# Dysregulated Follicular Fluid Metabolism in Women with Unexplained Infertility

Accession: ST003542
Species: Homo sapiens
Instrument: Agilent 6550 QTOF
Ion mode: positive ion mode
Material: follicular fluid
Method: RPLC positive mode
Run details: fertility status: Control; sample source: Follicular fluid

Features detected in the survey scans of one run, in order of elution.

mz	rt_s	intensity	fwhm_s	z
439.2264	383	2.4e3	13	-
278.1814	386	1.3e4	43	2
469.3203	386	1.0e4	22	1
560.3205	386	8.8e3	13	-
269.1870	386	8.6e3	36	-
299.1961	386	8.2e3	40	-
565.2752	386	7.2e3	13	-
362.7539	386	6.5e3	32	2
256.8471	386	5.3e3	23	-
378.2918	386	5.1e3	24	-
182.1872	386	5.1e3	23	-
251.1724	386	4.5e3	49	-
138.0895	386	4.4e3	12	-
205.1551	386	4.2e3	36	-
375.2292	386	4.2e3	39	-
357.2541	386	4.0e3	26	-
457.2373	386	4.0e3	39	-
152.0999	386	4.0e3	12	-
226.2128	386	3.9e3	32	-
175.1447	386	3.9e3	76	-
363.2091	386	3.9e3	29	-
213.1609	386	3.8e3	36	-
365.2157	386	3.7e3	25	-
199.1446	386	3.7e3	39	-
485.3081	386	3.1e3	25	-
345.2319	386	3.1e3	19	-
150.1020	389	1.4e4	15	-
325.2233	389	1.2e4	20	1
768.5271	389	1.2e4	24	1
473.2144	389	1.1e4	30	-
330.2201	389	8.1e3	53	-
186.2186	389	7.3e3	20	-
255.1555	389	6.9e3	39	-
360.2683	389	6.3e3	33	-
411.2465	389	6.0e3	30	1
257.1847	389	5.6e3	46	-
355.2194	389	5.0e3	20	-
562.3357	389	4.4e3	12	-
376.9986	389	4.3e3	20	-
469.1767	389	4.1e3	89	-
